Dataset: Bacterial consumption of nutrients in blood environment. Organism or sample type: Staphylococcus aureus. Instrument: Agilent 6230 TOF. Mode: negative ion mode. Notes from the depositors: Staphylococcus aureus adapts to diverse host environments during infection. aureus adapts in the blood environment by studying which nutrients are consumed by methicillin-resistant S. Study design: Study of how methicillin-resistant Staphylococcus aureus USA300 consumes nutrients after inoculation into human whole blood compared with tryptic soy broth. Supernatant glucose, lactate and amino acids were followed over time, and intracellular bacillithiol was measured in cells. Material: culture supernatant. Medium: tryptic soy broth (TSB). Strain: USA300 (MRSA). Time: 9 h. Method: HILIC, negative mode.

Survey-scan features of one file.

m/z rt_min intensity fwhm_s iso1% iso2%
212.963 13.18 1.9e4 42 - -
254.971 13.18 6.2e3 8 - -
229.962 13.18 5.9e3 15 - -
231.954 13.18 5.3e3 38 - -
222.983 13.22 7.5e3 39 - -
1038.007 13.22 6.2e3 6 - -
214.960 13.23 1.7e4 43 - -
236.963 13.23 1.0e4 21 - -
270.952 13.23 6.4e3 22 - -
359.103 13.23 6.3e3 8 - -
136.862 13.25 1.1e4 12 - -
292.940 13.25 7.8e3 115 - -
298.925 13.27 6.6e3 12 - -
246.925 13.28 2.7e4 38 - -
308.939 13.28 1.8e4 112 - -
137.006 13.28 6.2e3 54 - -
335.059 13.32 1.7e4 91 - -
111.869 13.32 7.6e3 23 - -
414.985 13.32 6.3e3 55 - -
155.866 13.32 5.7e3 11 - -
144.922 13.33 3.4e4 159 - -
134.890 13.33 2.9e4 160 15 42
265.851 13.33 1.0e4 154 - -
218.961 13.33 9.6e3 31 - -
174.978 13.33 6.5e3 7 - -
186.917 13.33 6.4e3 38 - -
154.911 13.33 6.3e3 20 - -
254.960 13.33 5.3e3 16 - -
222.904 13.35 7.1e3 7 - -
232.933 13.35 6.7e3 36 - -
220.924 13.35 6.5e3 32 - -
291.942 13.37 8.3e3 142 - -
171.065 13.37 5.5e3 47 - -
296.904 13.38 1.3e4 28 - -
985.461 13.40 7.4e3 15 113 -
280.937 13.41 1.4e4 157 - -
136.884 13.43 1.0e4 15 - -
1050.981 13.46 8.0e3 15 104 -
959.991 13.46 5.9e3 525 - -
272.964 13.48 7.0e3 108 - -
236.960 13.51 1.0e4 24 - -
111.871 13.51 7.5e3 4 - -
228.974 13.56 3.2e4 15 - -
298.919 13.56 6.3e3 7 - -
296.976 13.58 1.1e4 148 - -
1021.639 13.58 7.5e3 11 - -
136.890 13.61 9.6e3 10 - -
154.905 13.61 6.7e3 12 - -
298.912 13.70 6.1e3 10 - -
472.933 13.70 5.7e3 36 - -
155.866 13.73 7.5e3 130 - -
154.901 13.73 6.5e3 10 - -
296.908 13.76 1.3e4 89 - -
364.894 13.80 5.3e3 27 - -
111.871 13.83 8.4e3 16 - -
222.898 13.83 5.8e3 21 - -
314.923 13.90 6.5e3 54 - -
346.890 13.90 5.5e3 65 - -
1021.642 13.91 7.9e3 8 - -
252.983 13.93 7.8e3 19 - -
90.136 13.95 1.1e4 12 - -
298.908 13.98 7.6e3 19 - -
153.867 14.01 1.0e4 140 - -
267.848 14.01 7.2e3 156 - -
340.926 14.11 8.7e3 138 - -
154.900 14.13 7.0e3 17 - -
374.923 14.20 1.7e4 150 - -
212.963 14.20 7.5e3 43 - -
215.870 14.25 7.5e3 154 - -
298.906 14.26 6.5e3 17 - -
137.005 14.28 5.9e3 49 - -
252.983 14.30 7.2e3 37 - -
1037.995 14.38 8.2e3 79 - -
90.132 14.43 1.1e4 18 - -
210.967 14.45 2.6e4 38 - -
209.833 14.45 1.5e4 141 - -
162.907 14.46 2.1e4 68 - -
131.956 14.46 5.8e3 66 - -
171.831 14.48 1.0e4 119 - -
163.896 14.48 9.1e3 163 - -
236.962 14.50 8.5e3 12 - -
174.827 14.51 2.0e4 118 - -
357.022 14.53 8.2e3 26 - -
111.869 14.55 9.2e3 15 - -
167.835 14.58 1.1e4 119 - -
1037.983 14.60 7.0e3 8 - -
116.928 14.63 1.1e4 143 - -
298.049 14.66 6.5e3 137 - -
137.004 14.66 5.9e3 8 - -
1021.606 14.68 7.5e3 12 - -
330.920 14.71 1.3e4 128 - -
111.864 14.71 9.0e3 13 - -
213.879 14.71 6.7e3 116 - -
174.980 14.91 8.8e3 86 - -
154.892 14.95 7.2e3 25 - -
298.907 14.95 6.1e3 9 - -
135.029 14.96 5.6e3 273 - -
156.014 14.98 5.8e3 201 - -
137.005 15.00 6.1e3 21 - -
136.862 15.05 1.1e4 109 - -
